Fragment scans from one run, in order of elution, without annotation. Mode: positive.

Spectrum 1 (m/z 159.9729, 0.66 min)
70.0228 4
79.0232 97
80.0249 91
81.0189 100
82.0231 99
97.9735 3
101.0651 5
142.1207 4
144.9716 7

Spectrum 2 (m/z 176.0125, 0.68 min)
97.9960 8
107.0016 23
116.0074 100
125.0130 38
137.0040 22
146.0096 79

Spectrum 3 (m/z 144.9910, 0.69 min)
70.9586 3
79.0229 8
90.9502 9
105.9825 11
114.9873 17
116.9108 17
123.9939 100
124.9935 3
134.9224 61
135.9276 4
144.9903 4

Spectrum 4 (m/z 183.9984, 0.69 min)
105.9822 4
114.9875 12
123.9936 46
144.9906 100
150.9531 5
153.9963 14
168.9649 8

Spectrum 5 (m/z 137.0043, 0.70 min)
86.0056 18
95.0104 42
97.9972 5
104.0150 6
107.0011 7
116.0071 100
120.0072 5
125.0123 44
129.0080 5

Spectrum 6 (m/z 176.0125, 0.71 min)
97.9964 9
107.0019 21
116.0073 100
125.0127 39
137.0040 21
146.0097 77

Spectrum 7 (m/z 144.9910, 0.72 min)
78.0135 4
90.9521 5
105.9809 12
114.9880 15
116.9124 13
123.9947 100
134.9221 47

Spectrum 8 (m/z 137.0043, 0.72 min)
86.0047 14
95.0109 17
98.0007 5
100.9392 4
104.0171 7
107.0010 13
108.0319 3
109.9921 6
116.0072 100
116.0689 3
117.9990 5
125.0116 50
129.0057 10

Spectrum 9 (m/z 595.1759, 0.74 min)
325.0755 62
337.0768 73
355.0915 37
361.0822 30
379.0894 95
391.0881 35
403.0856 29
409.0962 34
421.0980 39
427.1043 36
439.1060 31
457.1232 100
481.1166 42
523.1276 28

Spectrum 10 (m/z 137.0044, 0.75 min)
97.9948 7
107.0015 20
116.0068 100
125.0121 41

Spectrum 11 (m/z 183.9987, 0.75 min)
79.0223 3
114.9875 8
123.9935 43
134.9253 4
144.9902 100
150.9553 4
153.9960 13
168.9660 8

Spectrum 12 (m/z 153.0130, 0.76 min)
79.0238 9
92.0083 4
101.0139 24
109.0114 7
110.0188 19
114.0041 5
118.0166 9
123.0106 100
131.0143 6
132.0162 20
140.9789 4
141.0193 8
150.9526 12
153.0108 26

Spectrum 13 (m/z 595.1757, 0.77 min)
307.0629 26
325.0753 42
337.0739 61
355.0948 25
379.0843 62
403.0825 20
409.0996 32
421.0972 43
427.1074 34
439.1057 30
457.1191 100
481.1192 59
523.1309 49
559.1470 17

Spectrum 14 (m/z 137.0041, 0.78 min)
95.0103 6
97.9984 4
107.0010 24
115.9811 3
116.0074 100
125.0135 54

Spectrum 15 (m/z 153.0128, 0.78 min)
79.0240 12
92.0081 4
101.0148 18
109.0134 5
110.0210 14
114.0062 6
118.0184 10
123.0100 100
131.0186 6
132.0165 36
141.0177 12
150.9559 15
153.0114 16

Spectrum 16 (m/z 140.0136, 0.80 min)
63.9995 4
79.0220 5
80.0233 4
82.0105 7
100.0067 2
108.9990 3
109.0130 7
110.0101 15
117.0060 5
118.0201 9
119.0170 6
131.9995 10
133.0013 7
140.0133 100

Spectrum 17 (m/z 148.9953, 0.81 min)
61.0139 70
80.9464 100
98.9598 59
108.9575 42
116.9637 30
116.9874 39
125.9912 46
126.9637 27
135.9865 41
146.9601 26

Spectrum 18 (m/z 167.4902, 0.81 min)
78.0172 10
79.0222 18
101.9413 8
107.9534 9
108.0173 78
116.9101 9
123.9923 42
129.0148 14
134.9585 54
136.9550 10
138.0206 100
144.9895 40
150.9530 21
152.9686 13

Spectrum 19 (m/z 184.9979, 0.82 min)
81.0188 6
107.0546 12
114.9867 8
115.9866 7
123.9938 39
124.9923 44
134.9248 6
144.9906 30
145.9883 100
150.9539 6
153.9991 4
154.9957 45
168.9646 10
170.9616 5

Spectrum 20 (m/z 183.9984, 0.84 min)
114.9879 11
123.9930 50
144.9906 100
150.9532 5
153.9968 14
168.9651 12

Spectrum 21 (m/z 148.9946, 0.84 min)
61.0174 39
79.0301 29
108.0192 100
108.9533 29
116.9723 28
117.9720 27
126.9637 29
127.9377 26
127.9914 41
134.0807 20
138.0173 63

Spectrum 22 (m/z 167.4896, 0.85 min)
62.9953 7
78.0168 15
79.0218 29
89.9412 21
107.0239 8
108.0158 80
114.9862 18
118.9417 9
123.9925 45
134.9587 62
138.0204 100
144.9916 37
146.0098 7
151.9247 10

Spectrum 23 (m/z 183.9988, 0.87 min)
114.9879 8
123.9937 47
134.9222 4
144.9906 100
150.9546 4
153.9957 15
168.9641 8

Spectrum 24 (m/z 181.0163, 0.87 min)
84.9604 5
101.0051 100
103.0008 88
121.0011 3
121.0251 4
135.8937 4
141.0114 3
142.0195 7
163.0444 17

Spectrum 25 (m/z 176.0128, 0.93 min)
97.9959 9
107.0021 22
116.0072 100
125.0129 44
137.0036 24
146.0098 84

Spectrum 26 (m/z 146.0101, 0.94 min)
64.0174 4
95.0094 8
106.9766 4
107.0033 4
115.9811 5
116.0080 100
119.9253 4
124.9952 8
125.0144 36
126.9727 4
133.9794 4
134.9204 14
136.9292 4
137.0107 5

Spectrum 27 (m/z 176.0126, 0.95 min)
97.9965 7
107.0016 18
116.0074 100
125.0132 42
137.0042 29
146.0096 82

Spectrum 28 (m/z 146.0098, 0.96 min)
97.9939 5
106.9994 11
115.9447 3
115.9875 5
116.0087 100
118.0649 4
118.9045 3
125.0135 33
128.0187 4
134.9185 8
137.0053 5
146.0100 25

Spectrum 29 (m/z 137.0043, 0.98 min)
72.9930 4
95.0100 8
97.9960 9
106.9988 8
116.0071 100
125.0125 57

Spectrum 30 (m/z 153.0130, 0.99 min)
61.0118 3
79.0230 10
92.0069 5
101.0143 26
109.0118 11
110.0198 15
114.0036 8
118.0182 7
123.0110 100
131.0175 5
132.0151 35
141.0186 19
150.9532 18
153.0137 28

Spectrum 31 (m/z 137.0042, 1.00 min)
97.9979 6
107.0033 25
107.9910 4
116.0064 100
125.0119 52
137.0023 4

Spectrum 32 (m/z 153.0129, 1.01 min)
79.0230 17
101.0148 14
109.0110 14
110.0201 22
114.0059 6
118.0175 13
123.0102 100
124.0105 3
131.0173 13
132.0141 17
141.0185 17
150.9528 9
153.0131 21

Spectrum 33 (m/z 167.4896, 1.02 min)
62.9900 29
78.0155 18
79.0222 13
89.9412 32
108.0193 79
123.9954 58
125.9912 10
129.0146 23
134.9245 12
134.9579 67
138.0204 100
144.9883 35
152.9313 12
152.9719 21

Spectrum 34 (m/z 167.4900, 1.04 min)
62.9899 12
78.0150 18
101.9431 12
105.9822 11
108.0176 100
114.9899 10
123.9939 67
125.9645 10
129.0163 13
134.9565 66
138.0211 68
144.9918 54
150.9527 26
152.9675 13

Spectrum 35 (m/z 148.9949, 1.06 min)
61.0093 92
98.9539 63
107.0136 100
108.0257 84
116.9659 55
116.9831 93
128.0119 90
134.0140 53

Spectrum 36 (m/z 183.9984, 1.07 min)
79.0226 5
114.9886 12
123.9936 50
144.9903 100
149.9457 3
150.9528 6
153.9968 16
168.9658 10

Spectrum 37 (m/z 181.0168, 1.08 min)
79.0213 4
84.9613 9
99.0013 3
101.0041 74
102.0106 3
103.0023 100
107.0712 3
117.0755 4
119.0172 6
141.0161 4
159.0107 4
162.9707 9
163.0421 20
163.0772 4

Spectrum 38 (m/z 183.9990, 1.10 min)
79.0220 4
114.9874 9
123.9934 60
134.9232 3
144.9908 100
149.9465 3
150.9537 5
153.9959 14
168.9673 9

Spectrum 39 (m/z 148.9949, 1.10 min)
61.0108 84
106.9088 26
107.0516 100
119.0064 41
120.0910 39
127.9917 31
128.0232 46
128.9787 34
129.0125 21

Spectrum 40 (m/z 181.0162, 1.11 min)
84.9601 20
101.0046 100
103.0012 92
104.0039 4
121.0001 7
129.9150 4
139.0027 4
162.9752 9
163.0417 20

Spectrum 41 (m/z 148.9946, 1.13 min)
97.9951 71
100.0683 33
107.0527 69
108.0216 60
116.9766 27
127.9827 46
129.0193 100
134.9915 39
142.9300 76

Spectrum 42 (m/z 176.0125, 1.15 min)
97.9957 7
107.0020 17
116.0077 100
125.0127 43
137.0041 27
146.0095 79

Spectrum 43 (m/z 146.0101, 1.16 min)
95.0104 15
104.0146 9
104.0850 6
106.9684 7
107.0021 25
108.9927 5
116.0061 100
122.9992 7
124.9926 11
125.0135 25
129.0148 5
136.9163 8
138.9980 6
146.0098 8

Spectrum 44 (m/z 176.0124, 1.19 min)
97.9967 6
107.0026 18
116.0072 100
125.0128 45
137.0042 27
146.0097 86

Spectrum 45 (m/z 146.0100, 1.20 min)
86.0007 6
95.0066 11
104.0444 5
107.0033 4
114.9878 4
116.0073 100
116.9078 4
123.9933 7
124.9914 12
125.0129 45
134.9245 6
137.0037 5
146.0101 34

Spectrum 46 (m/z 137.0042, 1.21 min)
107.0037 8
116.0070 100
125.0138 27

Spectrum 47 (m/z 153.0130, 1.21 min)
79.0217 16
92.0084 4
93.0329 3
101.0114 15
109.0114 3
110.0181 24
118.0188 9
123.0087 100
131.0157 4
132.0136 32
138.9980 3
141.0175 13
150.9515 5
153.0122 25

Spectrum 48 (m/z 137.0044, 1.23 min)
86.0053 5
95.0139 8
107.0002 14
116.0053 100
118.0034 4
119.9202 4
125.0107 39
129.0115 4

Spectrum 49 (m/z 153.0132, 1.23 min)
79.0219 8
100.0049 3
101.0130 8
110.0176 15
118.0159 9
123.0085 100
132.0133 27
141.0176 15
150.9529 4
153.0095 17

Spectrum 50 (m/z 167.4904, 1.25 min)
61.0114 11
78.0137 29
89.9406 11
107.9528 14
108.0143 60
117.9162 9
123.9912 28
129.0147 21
134.9223 9
134.9556 42
138.0188 100
142.0141 16
144.9893 69
153.9948 13

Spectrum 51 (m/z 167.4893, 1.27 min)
78.0143 10
79.0206 9
108.0163 49
123.9934 10
129.0140 12
134.9563 36
135.9309 7
138.0170 100
139.0703 12
144.9878 67
148.9598 6
150.9525 14
152.9346 7
152.9653 11

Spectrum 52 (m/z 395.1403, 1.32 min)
203.0749 17
227.0708 5
233.0829 35
245.0790 36
271.0960 7
275.0898 100
285.0782 6
299.0904 36
305.1057 11
329.1100 19
341.0931 8
341.1473 7
359.1118 46
377.1242 38

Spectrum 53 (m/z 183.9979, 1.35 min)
105.9789 3
114.9858 10
123.9917 51
134.9198 4
144.9878 100
150.9518 5
153.9944 16
168.9630 4

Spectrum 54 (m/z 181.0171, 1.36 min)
84.9595 10
88.9553 5
101.0038 40
103.0006 100
138.1274 4
139.9642 3
144.0228 4
148.9645 3
158.0218 3
162.9741 23
163.0083 4
163.0379 28
163.0743 3
164.0337 7

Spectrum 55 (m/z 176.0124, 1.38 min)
97.9944 8
106.9997 21
116.0051 100
125.0107 43
137.0013 13
146.0073 50

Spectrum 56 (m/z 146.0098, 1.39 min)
86.0600 11
86.9530 5
91.9804 5
95.0097 5
97.9941 11
106.9999 7
116.0058 100
123.9924 16
124.9883 17
125.0114 46
128.0766 6
132.0170 5
137.0010 10
146.0081 49

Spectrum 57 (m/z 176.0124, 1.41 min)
97.9941 5
106.9995 17
116.0053 100
125.0106 41
137.0013 14
146.0070 44

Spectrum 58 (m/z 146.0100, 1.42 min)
86.0045 25
97.9916 7
106.9966 23
116.0061 100
118.0002 10
120.0020 20
122.9904 7
124.9047 5
124.9892 8
125.0097 72
129.0057 9
132.9207 4
136.9175 5
136.9990 7

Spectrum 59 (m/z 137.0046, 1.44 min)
95.0108 5
97.9930 4
106.9999 4
107.0158 3
116.0046 100
125.0110 45
137.0020 5

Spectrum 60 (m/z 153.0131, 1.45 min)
61.0096 5
79.0218 16
92.0064 7
101.0140 15
109.0099 4
110.0188 19
114.0029 7
118.0189 13
123.0084 100
132.0134 36
139.0041 9
141.0182 14
144.9910 5
150.9486 7

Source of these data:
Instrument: Maxis II HD Bruker q-TOF
This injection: material: NIH natural products library plate 15; method: filtering window 0.5 Da
Data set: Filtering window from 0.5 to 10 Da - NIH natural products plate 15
